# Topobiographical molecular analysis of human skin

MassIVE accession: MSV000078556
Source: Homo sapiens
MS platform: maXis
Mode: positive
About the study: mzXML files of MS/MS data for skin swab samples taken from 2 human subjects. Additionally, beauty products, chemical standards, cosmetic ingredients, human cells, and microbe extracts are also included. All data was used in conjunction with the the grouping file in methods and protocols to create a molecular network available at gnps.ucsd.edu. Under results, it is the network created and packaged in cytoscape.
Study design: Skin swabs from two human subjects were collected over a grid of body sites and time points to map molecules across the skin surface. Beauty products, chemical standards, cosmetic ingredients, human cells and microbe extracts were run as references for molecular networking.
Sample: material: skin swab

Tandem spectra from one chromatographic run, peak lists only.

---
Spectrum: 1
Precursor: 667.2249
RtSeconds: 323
masses: [149.0568, 178.0683, 179.1125, 210.0637, 221.0853, 248.1311, 276.0099, 316.3227, 335.0951, 341.1329, 352.2120, 353.0784, 354.0798, 355.0796, 356.0788, 440.2867, 591.4154, 665.2971]
heights: [35, 23, 23, 23, 31, 29, 23, 25, 29, 25, 38, 1000, 214, 114, 63, 24, 24, 36]

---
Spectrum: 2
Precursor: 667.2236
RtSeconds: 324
masses: [100.0924, 105.0335, 137.1045, 169.9958, 183.1070, 198.0264, 217.0890, 280.0475, 302.2122, 337.1028, 351.1232, 351.1984, 353.0780, 354.0829, 355.0812, 355.6605, 661.0523, 665.3623]
heights: [40, 75, 40, 40, 42, 40, 49, 48, 49, 44, 46, 42, 1000, 135, 159, 49, 42, 62]

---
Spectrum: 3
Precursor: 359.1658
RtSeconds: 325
masses: [105.0335, 127.1142, 139.1537, 149.0598, 150.0622, 163.0755, 164.0769, 169.1234, 195.1730, 196.1814, 197.1265, 198.0655, 201.1489, 205.0598, 209.0276, 249.1498, 342.2059, 343.2476]
heights: [333, 40, 44, 1000, 93, 436, 83, 44, 42, 50, 46, 48, 107, 52, 44, 42, 54, 127]

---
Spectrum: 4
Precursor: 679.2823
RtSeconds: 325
masses: [179.1523, 183.0613, 283.1536, 291.2329, 305.1467, 317.0479, 332.1448, 337.1068, 338.1082, 342.8315, 365.1364, 365.2198, 366.1403, 367.1387, 389.2797, 670.3472, 677.2626, 677.4017]
heights: [66, 82, 79, 69, 66, 69, 73, 603, 202, 151, 1000, 85, 385, 120, 69, 73, 76, 107]

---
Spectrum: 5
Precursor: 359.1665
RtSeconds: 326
masses: [99.0450, 105.0338, 119.0460, 123.9525, 149.0598, 150.0627, 159.9712, 163.0760, 164.0783, 168.9942, 199.0489, 209.1541, 228.1140, 270.9793, 275.0858, 298.3090, 309.2608, 330.3285]
heights: [57, 442, 57, 62, 1000, 128, 84, 904, 146, 54, 54, 57, 64, 54, 57, 54, 59, 64]

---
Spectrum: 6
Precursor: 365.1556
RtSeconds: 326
masses: [97.0684, 122.0913, 130.0735, 173.0580, 176.0630, 197.0456, 199.0601, 199.1474, 217.0891, 235.1037, 235.1916, 243.1021, 249.1091, 250.0797, 263.0830, 306.2765, 363.3013, 363.3544]
heights: [714, 679, 750, 714, 750, 714, 679, 714, 786, 964, 822, 1000, 822, 679, 822, 750, 822, 750]

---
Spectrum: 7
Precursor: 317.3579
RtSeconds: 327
masses: [105.0336, 106.0360, 110.1054, 121.1005, 123.1187, 125.1351, 133.1045, 139.1127, 147.1180, 149.0596, 150.0637, 179.1418, 183.1367, 189.1649, 193.1584, 245.2251, 263.2363, 300.2627]
heights: [271, 67, 34, 94, 55, 34, 46, 37, 35, 1000, 192, 42, 33, 37, 50, 82, 48, 50]

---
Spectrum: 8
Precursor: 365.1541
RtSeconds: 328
masses: [95.0497, 95.0827, 106.0851, 123.0423, 133.0540, 139.0413, 141.1120, 143.0671, 161.1427, 189.0928, 243.0988, 244.1014, 290.8872, 323.1643, 331.1566, 347.2163, 352.1786]
heights: [786, 750, 714, 750, 750, 679, 679, 679, 821, 750, 821, 750, 714, 1000, 857, 464, 679]

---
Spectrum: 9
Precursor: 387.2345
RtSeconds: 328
masses: [107.0477, 117.0682, 135.0801, 143.0837, 145.0643, 145.0979, 147.0809, 173.0954, 191.1067, 192.1106, 201.1500, 211.1544, 237.1497, 238.1531, 245.1370, 254.2513, 369.2072, 371.2401]
heights: [78, 65, 67, 59, 73, 71, 59, 105, 1000, 187, 65, 57, 615, 151, 59, 65, 63, 61]

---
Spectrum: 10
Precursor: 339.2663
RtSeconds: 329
masses: [121.0982, 127.9899, 159.9662, 184.9898, 200.0769, 209.0507, 211.1371, 212.0853, 213.0829, 223.1328, 247.1257, 253.0818, 261.1729, 303.1635, 330.1451, 336.6751, 337.1046, 337.2324]
heights: [27, 28, 52, 27, 30, 31, 28, 27, 40, 31, 52, 28, 28, 31, 31, 28, 1000, 30]

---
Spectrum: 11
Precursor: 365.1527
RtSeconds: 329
masses: [129.0732, 141.0922, 145.0656, 189.0900, 190.9454, 195.9921, 249.0966, 305.1225, 313.1518, 317.1826, 320.1176, 323.1642, 326.0138, 350.2150, 356.2833, 362.2222]
heights: [396, 521, 333, 438, 396, 438, 458, 396, 396, 438, 396, 1000, 438, 417, 521, 396]

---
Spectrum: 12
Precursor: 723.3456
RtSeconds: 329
masses: [105.0678, 123.0819, 201.1301, 285.1840, 335.2238, 337.1061, 337.2444, 338.1068, 338.2382, 339.2549, 345.2021, 405.2243, 409.2015, 410.2035, 495.2776, 565.3772, 645.3167, 721.3777]
heights: [57, 67, 62, 174, 67, 1000, 74, 162, 60, 115, 88, 105, 103, 62, 55, 57, 129, 62]

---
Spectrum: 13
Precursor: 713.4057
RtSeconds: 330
masses: [102.0635, 111.0408, 175.1277, 193.1191, 201.1140, 227.1246, 238.1431, 241.1006, 263.2332, 273.1667, 441.2012, 474.2793, 495.2625, 496.2485, 575.7249, 641.3281, 641.3929, 711.4668]
heights: [592, 877, 490, 449, 449, 469, 530, 510, 469, 796, 959, 551, 1000, 490, 469, 694, 469, 551]

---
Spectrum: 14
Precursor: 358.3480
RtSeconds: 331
masses: [105.0330, 153.0864, 163.0749, 164.0787, 186.0539, 261.1085, 273.1656, 274.1698, 292.2955, 300.2950, 312.1568, 315.1417, 322.3105, 323.3201, 324.3180, 339.2330, 340.3284, 341.3229]
heights: [263, 66, 1000, 175, 63, 96, 134, 96, 115, 66, 68, 110, 510, 79, 66, 74, 134, 104]

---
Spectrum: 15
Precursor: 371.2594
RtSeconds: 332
masses: [109.0989, 127.1122, 135.1168, 149.0618, 169.1209, 171.1028, 189.1127, 201.1112, 222.0976, 227.1266, 273.1175, 273.1721, 276.0661, 290.0523, 312.0727, 328.1209, 353.2128, 369.3559]
heights: [580, 594, 391, 377, 362, 478, 1000, 406, 377, 551, 435, 493, 362, 377, 362, 406, 536, 406]

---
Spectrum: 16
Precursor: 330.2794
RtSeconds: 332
masses: [99.0806, 105.0327, 115.0604, 134.9389, 149.0595, 149.0934, 150.0623, 157.1025, 161.1301, 167.1086, 176.9823, 189.1180, 205.0172, 249.2222, 259.2070, 260.2131, 277.2169, 295.2254]
heights: [57, 172, 71, 57, 1000, 63, 161, 63, 68, 71, 60, 60, 57, 63, 63, 60, 107, 145]

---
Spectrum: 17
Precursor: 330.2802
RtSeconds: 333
masses: [105.0335, 106.0387, 125.1152, 139.1127, 149.0596, 149.0959, 149.1347, 150.0596, 153.1357, 171.1020, 207.1349, 220.2113, 230.0037, 259.2103, 277.2192, 278.2218, 295.2293, 311.1708]
heights: [219, 87, 76, 73, 1000, 115, 69, 80, 104, 87, 97, 83, 101, 87, 101, 142, 118, 90]

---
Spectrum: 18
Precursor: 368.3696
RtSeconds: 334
masses: [102.0633, 116.0628, 121.1027, 130.0533, 191.1406, 207.2122, 227.1272, 230.0649, 252.0487, 259.2198, 265.1075, 308.2981, 309.2029, 319.0692, 331.2761, 349.1220, 366.1380, 366.3128]
heights: [382, 382, 400, 418, 345, 364, 382, 436, 418, 400, 545, 364, 345, 345, 436, 491, 1000, 545]

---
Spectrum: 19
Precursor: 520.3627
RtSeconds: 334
masses: [95.0865, 120.0874, 125.0010, 125.0262, 125.0951, 149.0620, 153.9882, 184.0730, 185.0725, 208.2151, 219.1063, 243.1518, 337.2740, 344.9775, 346.1861, 502.3241, 507.4920, 518.8428]
heights: [59, 54, 328, 54, 76, 93, 56, 1000, 66, 54, 69, 61, 152, 56, 54, 64, 61, 64]

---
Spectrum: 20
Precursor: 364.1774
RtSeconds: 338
masses: [106.0360, 131.1073, 145.0980, 155.0360, 163.0767, 165.0834, 165.1677, 181.1244, 185.1440, 200.0741, 208.1462, 235.0362, 243.0952, 305.1017, 339.0359, 341.1625, 348.2273, 349.0583]
heights: [823, 676, 618, 647, 588, 618, 588, 618, 794, 588, 559, 618, 1000, 588, 823, 588, 588, 382]

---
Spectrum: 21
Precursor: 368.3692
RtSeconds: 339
masses: [93.0714, 102.0910, 126.0219, 135.1191, 151.0760, 153.1653, 167.1436, 173.1104, 184.0419, 197.0764, 243.0527, 249.1030, 267.1573, 277.2202, 314.9312, 316.2344, 351.2512, 366.1393]
heights: [297, 270, 284, 392, 338, 270, 270, 270, 297, 338, 270, 270, 297, 473, 284, 297, 338, 1000]

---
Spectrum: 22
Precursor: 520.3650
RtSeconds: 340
masses: [104.1063, 105.0373, 105.1096, 107.0909, 111.0441, 112.0773, 124.9981, 163.0740, 166.0597, 175.1357, 184.0731, 185.0749, 207.0691, 235.1368, 245.9126, 340.1790, 502.3274, 503.3345]
heights: [516, 115, 135, 135, 135, 120, 484, 208, 177, 125, 1000, 156, 130, 125, 151, 141, 411, 281]

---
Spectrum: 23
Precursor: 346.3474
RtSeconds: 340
masses: [93.0695, 95.0517, 112.1215, 127.1089, 133.0885, 137.1349, 139.1468, 149.0593, 163.0772, 164.0805, 202.0560, 306.1306, 310.3080, 311.3195, 312.3128, 328.3226, 331.1422, 344.1583]
heights: [214, 223, 291, 204, 233, 214, 223, 214, 553, 369, 223, 223, 514, 252, 233, 1000, 214, 223]

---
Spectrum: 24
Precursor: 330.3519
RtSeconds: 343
masses: [91.0546, 105.0332, 108.0890, 119.0482, 129.0710, 149.0279, 149.0592, 150.0645, 163.0755, 164.0807, 173.9563, 277.2136, 293.2063, 295.2242, 297.1770, 298.2576, 315.1958, 328.3257]
heights: [69, 137, 44, 98, 47, 46, 1000, 100, 208, 47, 38, 56, 58, 42, 36, 38, 42, 40]

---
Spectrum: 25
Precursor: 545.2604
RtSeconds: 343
masses: [106.0393, 113.0560, 129.0529, 176.9611, 261.1297, 273.1800, 275.0892, 281.9841, 306.9834, 342.9164, 399.6570, 457.2468, 473.3326, 489.4809, 498.4928, 499.0192, 501.4649, 507.4850]
heights: [259, 271, 282, 259, 259, 282, 282, 259, 259, 259, 318, 259, 259, 259, 1000, 271, 282, 530]

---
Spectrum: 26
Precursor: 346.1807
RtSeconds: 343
masses: [91.0553, 119.0503, 149.0327, 149.0590, 150.0624, 163.0750, 164.0782, 241.2242, 270.0475, 281.1734, 298.2748, 309.1994, 321.1679, 327.0845, 328.3154, 329.2094, 341.9635, 344.3521]
heights: [76, 270, 83, 228, 86, 1000, 149, 83, 66, 73, 69, 76, 76, 97, 83, 76, 90, 948]

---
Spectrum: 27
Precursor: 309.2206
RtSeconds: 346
masses: [123.0455, 141.1261, 164.0887, 177.0696, 181.1217, 193.1225, 194.1230, 195.1275, 218.8621, 233.1897, 236.1134, 251.1940, 273.1931, 275.2068, 286.1593, 291.1671, 291.1984, 293.2112]
heights: [121, 79, 79, 79, 76, 1000, 179, 141, 76, 83, 79, 79, 124, 97, 90, 79, 131, 176]

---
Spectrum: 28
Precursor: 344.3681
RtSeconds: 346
masses: [95.0982, 98.9777, 105.0326, 105.0841, 107.0486, 109.0606, 115.0903, 163.0760, 164.0784, 191.0581, 196.0952, 216.0154, 224.2122, 249.8315, 304.2272, 309.2043, 325.2425, 342.3556]
heights: [242, 231, 649, 209, 253, 242, 220, 1000, 242, 231, 264, 264, 231, 220, 242, 242, 286, 220]

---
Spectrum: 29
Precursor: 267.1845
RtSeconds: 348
masses: [98.9342, 98.9845, 99.0806, 127.1104, 139.1045, 153.0889, 155.0467, 160.0642, 163.1451, 173.0554, 195.1302, 211.1091, 219.0444, 222.1894, 229.1240, 247.0830, 251.2043, 265.1819]
heights: [28, 1000, 50, 30, 28, 31, 340, 33, 30, 45, 31, 101, 30, 30, 43, 31, 65, 28]

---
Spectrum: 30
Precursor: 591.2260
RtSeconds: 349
masses: [98.9833, 105.0328, 121.0610, 123.0775, 141.0718, 163.0737, 265.2434, 267.1709, 307.0936, 308.0966, 327.0725, 473.1508, 478.2328, 559.2576, 581.8857, 587.4133, 587.9143, 588.4243]
heights: [179, 105, 66, 63, 61, 100, 63, 208, 1000, 355, 68, 63, 63, 66, 68, 108, 224, 68]

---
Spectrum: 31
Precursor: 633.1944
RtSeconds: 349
masses: [105.0331, 133.0861, 163.0773, 164.0819, 227.2017, 278.2041, 307.0941, 308.0967, 309.0964, 327.0784, 349.0598, 350.0649, 365.1336, 613.3681, 621.4501, 625.8754, 630.9402, 631.4410]
heights: [36, 51, 51, 34, 116, 32, 1000, 269, 34, 43, 516, 68, 77, 34, 48, 60, 269, 226]

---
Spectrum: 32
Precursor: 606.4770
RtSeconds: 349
masses: [160.1372, 227.1301, 227.2063, 307.0957, 337.1056, 340.3534, 341.3617, 359.3333, 360.3149, 374.3184, 402.3510, 496.8027, 517.4713, 560.4821, 597.9348, 598.4391, 598.9381, 603.7454]
heights: [284, 368, 379, 347, 610, 389, 400, 379, 579, 400, 411, 421, 305, 337, 1000, 937, 484, 305]

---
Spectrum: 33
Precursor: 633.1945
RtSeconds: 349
masses: [155.0721, 177.7846, 227.2001, 307.0940, 308.0972, 309.1026, 349.0590, 350.0651, 351.0591, 365.1333, 366.1378, 476.8514, 565.4026, 621.4458, 622.8965, 623.3876, 630.9413, 631.4432]
heights: [36, 43, 77, 1000, 271, 52, 465, 114, 38, 69, 54, 56, 38, 38, 41, 39, 311, 304]

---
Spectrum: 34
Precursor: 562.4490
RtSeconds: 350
masses: [234.0831, 296.3349, 307.0948, 340.3530, 341.3608, 360.3061, 402.3544, 416.3755, 453.2719, 512.3433, 516.4571, 543.3618, 553.9102, 554.4147, 554.9148, 555.0718, 560.3538, 560.4925]
heights: [71, 113, 79, 236, 94, 97, 100, 105, 105, 81, 94, 89, 1000, 631, 92, 76, 86, 102]

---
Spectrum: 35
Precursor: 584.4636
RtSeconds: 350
masses: [227.2027, 261.1103, 340.3560, 354.3384, 374.3240, 375.3228, 377.7315, 380.2623, 402.3554, 474.7858, 475.2957, 571.3685, 575.9247, 576.4274, 576.9210, 577.4294, 581.3207, 581.3615]
heights: [181, 819, 503, 161, 200, 200, 168, 168, 187, 258, 168, 161, 839, 1000, 277, 239, 168, 232]

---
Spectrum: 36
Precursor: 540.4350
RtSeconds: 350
masses: [227.1991, 296.3315, 340.3549, 360.3104, 374.3196, 388.3435, 389.3466, 402.3616, 424.2865, 468.3243, 472.4351, 512.3464, 516.4713, 519.0031, 531.8977, 532.3970, 532.9001, 533.4095]
heights: [141, 152, 138, 230, 160, 123, 119, 208, 268, 115, 115, 152, 119, 152, 1000, 561, 294, 138]

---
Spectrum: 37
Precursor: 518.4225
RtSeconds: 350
masses: [197.1350, 204.1669, 292.2133, 340.3618, 360.3109, 374.3290, 382.8383, 402.3557, 405.3288, 408.7543, 416.3720, 431.6565, 474.4102, 503.9879, 509.8853, 510.3827, 510.8846, 511.3903]
heights: [77, 61, 61, 105, 185, 73, 64, 107, 71, 89, 107, 61, 71, 68, 1000, 551, 162, 71]

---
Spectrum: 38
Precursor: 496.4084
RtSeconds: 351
masses: [104.1076, 133.0881, 184.0747, 185.0737, 296.3362, 332.2842, 336.2412, 358.3232, 374.3266, 384.3883, 417.3751, 434.8432, 487.8066, 487.8709, 488.3738, 488.8707, 489.3789, 494.0133]
heights: [158, 63, 290, 61, 85, 51, 47, 44, 54, 41, 45, 40, 48, 1000, 507, 198, 81, 41]

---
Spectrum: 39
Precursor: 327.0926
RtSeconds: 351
masses: [95.0478, 97.9676, 103.0728, 152.0628, 153.0656, 168.0542, 171.0215, 203.1097, 233.0371, 247.2051, 251.0447, 268.2700, 285.2795, 286.2789, 303.2929, 310.3133, 311.3136, 325.3323]
heights: [159, 159, 298, 741, 232, 344, 152, 232, 199, 159, 218, 185, 1000, 325, 192, 477, 344, 185]

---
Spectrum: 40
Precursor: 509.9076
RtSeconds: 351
masses: [165.0912, 230.1485, 340.3575, 358.3337, 369.2984, 371.2280, 402.3539, 415.2314, 416.3753, 428.4091, 445.7816, 456.8474, 461.4057, 485.8153, 489.3297, 498.8373, 500.8064, 508.3442]
heights: [451, 882, 726, 647, 765, 608, 706, 471, 529, 726, 490, 490, 588, 647, 588, 471, 490, 1000]

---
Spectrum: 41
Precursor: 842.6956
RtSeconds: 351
masses: [107.0868, 117.0803, 248.1831, 268.3025, 282.3159, 292.2135, 296.3291, 297.3344, 336.2413, 380.2631, 424.2902, 441.2011, 444.4127, 454.3055, 488.4237, 532.4633, 618.4063, 641.3113]
heights: [277, 255, 734, 436, 319, 787, 1000, 702, 564, 415, 372, 298, 405, 245, 287, 245, 383, 362]

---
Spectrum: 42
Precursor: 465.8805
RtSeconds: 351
masses: [123.1173, 141.1154, 243.1519, 259.2391, 296.3346, 314.6843, 336.2407, 340.3573, 341.3588, 347.2783, 355.1511, 369.3061, 388.3369, 390.8075, 402.3548, 444.3388, 462.9914, 464.3400]
heights: [406, 656, 359, 469, 391, 375, 562, 359, 406, 375, 359, 937, 562, 375, 1000, 359, 391, 375]

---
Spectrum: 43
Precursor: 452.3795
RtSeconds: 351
masses: [239.1322, 248.1845, 292.2282, 296.3265, 302.2609, 305.1609, 316.3194, 340.3515, 344.3317, 391.3068, 433.2650, 442.2889, 442.8279, 443.8426, 444.3467, 444.8559, 445.3468, 450.2971]
heights: [115, 106, 119, 147, 106, 110, 101, 115, 115, 115, 115, 142, 119, 642, 1000, 193, 106, 275]

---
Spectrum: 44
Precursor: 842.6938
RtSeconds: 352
masses: [95.0516, 100.1143, 184.0823, 227.1871, 296.3288, 297.3335, 329.3248, 336.2397, 366.2328, 369.1569, 380.2665, 441.2085, 493.7038, 576.4803, 618.4024, 705.8183, 839.4737, 840.5670]
heights: [180, 331, 180, 194, 1000, 324, 187, 655, 187, 216, 453, 187, 194, 209, 187, 180, 230, 209]

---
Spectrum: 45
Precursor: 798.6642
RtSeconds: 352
masses: [162.0677, 181.0816, 183.1044, 248.1855, 281.1400, 292.2119, 297.3304, 310.3119, 336.2403, 380.2648, 394.0645, 482.2893, 524.8240, 573.4470, 756.2601, 795.4111, 795.5468, 796.5330]
heights: [325, 325, 312, 480, 312, 468, 403, 558, 1000, 351, 325, 312, 338, 312, 364, 312, 520, 312]

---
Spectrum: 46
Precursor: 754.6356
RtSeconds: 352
masses: [104.1085, 125.0973, 227.2005, 248.1843, 282.3136, 292.1227, 292.2144, 293.2198, 296.3286, 314.3351, 336.2361, 340.3550, 350.1852, 380.2573, 532.4576, 534.4680, 745.8967, 751.3864]
heights: [383, 400, 550, 467, 516, 417, 983, 583, 1000, 483, 983, 600, 433, 433, 467, 616, 467, 483]

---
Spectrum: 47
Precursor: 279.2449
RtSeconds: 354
masses: [95.0851, 105.0352, 109.1023, 111.1174, 121.1013, 123.1179, 135.1145, 137.1340, 147.1150, 162.1335, 167.1102, 173.1331, 197.1573, 205.1590, 219.2146, 223.1703, 224.1735, 261.2172]
heights: [487, 381, 592, 513, 526, 869, 539, 1000, 539, 355, 355, 369, 513, 421, 803, 474, 395, 461]

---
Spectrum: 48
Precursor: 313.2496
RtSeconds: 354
masses: [96.0291, 105.0294, 107.0847, 137.1349, 149.0587, 153.1259, 155.1400, 167.0751, 171.1047, 209.1142, 211.1111, 243.1363, 250.2150, 261.2229, 279.2310, 294.2061, 294.2402, 311.3250]
heights: [248, 159, 168, 195, 1000, 168, 195, 230, 177, 186, 186, 186, 177, 177, 319, 168, 230, 168]

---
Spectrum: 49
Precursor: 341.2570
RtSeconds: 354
masses: [105.0338, 106.0374, 135.0452, 138.0902, 148.1796, 153.0988, 155.1053, 163.0132, 163.0755, 164.0783, 177.0934, 198.1160, 210.0263, 281.2167, 321.1465, 327.0771, 339.1018, 339.2175]
heights: [720, 61, 43, 65, 34, 50, 34, 34, 1000, 66, 36, 36, 36, 45, 38, 36, 34, 52]

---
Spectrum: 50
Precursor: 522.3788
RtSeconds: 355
masses: [98.9834, 124.9997, 133.0862, 166.0684, 184.0738, 185.0761, 227.1303, 258.1105, 265.2144, 311.1042, 339.2909, 340.2942, 498.4937, 504.3440, 505.3540, 520.3201, 520.3707, 520.8265]
heights: [46, 172, 33, 26, 1000, 115, 28, 25, 23, 27, 42, 25, 33, 77, 31, 25, 48, 35]

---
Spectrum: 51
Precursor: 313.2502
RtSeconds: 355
masses: [86.0915, 105.0347, 105.0719, 106.0875, 107.0848, 115.9986, 149.0231, 149.0598, 151.1470, 154.1264, 167.0666, 233.9494, 247.2011, 252.9966, 255.2286, 271.2611, 277.2270, 295.0765]
heights: [307, 1000, 307, 426, 320, 293, 307, 680, 280, 280, 440, 267, 267, 267, 373, 320, 267, 293]

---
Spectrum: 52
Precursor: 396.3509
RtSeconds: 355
masses: [102.0734, 117.0889, 133.0857, 155.1004, 177.0882, 177.1117, 185.1880, 195.1263, 199.1333, 221.1397, 229.2187, 230.2219, 239.1496, 273.2436, 287.6816, 291.2529, 379.3062, 380.3086]
heights: [57, 59, 382, 61, 57, 129, 106, 57, 59, 88, 192, 57, 423, 158, 57, 68, 1000, 357]

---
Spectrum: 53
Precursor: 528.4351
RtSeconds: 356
masses: [133.0854, 141.1628, 177.1126, 178.1151, 185.1890, 221.1374, 229.2162, 230.2222, 265.1653, 273.2433, 353.2189, 371.2275, 372.2337, 423.3351, 511.3831, 512.3878, 513.3856, 522.8981]
heights: [107, 49, 165, 45, 35, 97, 149, 47, 58, 97, 52, 151, 59, 46, 1000, 539, 75, 57]

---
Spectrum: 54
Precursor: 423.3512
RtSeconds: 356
masses: [109.1002, 133.0850, 149.1299, 156.0785, 163.0793, 177.1122, 188.1045, 229.2129, 253.1566, 265.2570, 273.2422, 283.1748, 301.2490, 322.3101, 323.3123, 336.2450, 374.2282, 420.2839]
heights: [53, 198, 59, 61, 88, 104, 70, 134, 64, 110, 78, 211, 56, 1000, 292, 70, 56, 56]

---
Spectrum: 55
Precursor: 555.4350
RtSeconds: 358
masses: [110.0700, 125.0952, 151.0736, 154.1264, 159.1225, 200.1445, 206.1975, 260.9032, 430.7562, 504.3765, 527.3414, 544.9066, 545.4033, 546.4142, 553.2858, 553.3308, 553.4171, 553.9201]
heights: [94, 98, 98, 94, 98, 109, 94, 94, 164, 105, 109, 309, 184, 168, 109, 109, 492, 1000]

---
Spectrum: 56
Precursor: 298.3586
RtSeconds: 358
masses: [95.0901, 97.1037, 103.0729, 107.0910, 123.0820, 139.1117, 149.1323, 167.1437, 239.2382, 240.2419, 253.0915, 257.2471, 258.2492, 260.1330, 275.2596, 276.2542, 281.2544, 291.1858]
heights: [180, 92, 88, 84, 84, 84, 130, 84, 176, 123, 103, 1000, 249, 100, 203, 172, 84, 107]

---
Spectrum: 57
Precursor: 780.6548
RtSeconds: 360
masses: [123.0820, 162.1386, 169.0873, 177.0987, 179.0886, 237.1104, 292.2186, 322.3513, 323.3593, 335.1447, 337.1277, 369.1876, 370.6674, 380.2690, 502.3112, 530.3406, 531.3621, 550.3557]
heights: [606, 667, 667, 727, 697, 697, 1000, 909, 667, 787, 697, 636, 636, 636, 727, 940, 667, 757]

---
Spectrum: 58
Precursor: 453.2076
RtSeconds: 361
masses: [105.0339, 110.0950, 135.0752, 141.1120, 146.0984, 163.1122, 177.0915, 178.0905, 240.9835, 273.1702, 302.2193, 327.2249, 348.1532, 391.1849, 393.2560, 424.2166, 433.2071, 435.2703]
heights: [382, 263, 276, 316, 290, 290, 1000, 474, 421, 290, 355, 329, 316, 316, 276, 290, 290, 342]

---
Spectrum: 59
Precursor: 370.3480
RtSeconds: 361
masses: [106.0514, 116.1099, 161.1351, 171.0318, 183.1329, 186.9745, 189.1093, 251.2360, 292.1296, 310.2790, 329.2023, 342.1989, 352.2838, 353.2632, 354.3027, 360.8539]
heights: [463, 463, 561, 488, 561, 610, 488, 683, 683, 512, 610, 512, 414, 1000, 488, 561]

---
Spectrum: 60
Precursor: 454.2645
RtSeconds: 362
masses: [105.0340, 115.0754, 116.0788, 121.0648, 123.0459, 177.0916, 178.0958, 179.0958, 197.9930, 220.1524, 277.2195, 315.1803, 333.9340, 377.1956, 378.2040, 407.3409, 437.2200]
heights: [108, 242, 31, 28, 42, 1000, 115, 22, 25, 21, 23, 199, 20, 139, 34, 25, 37]
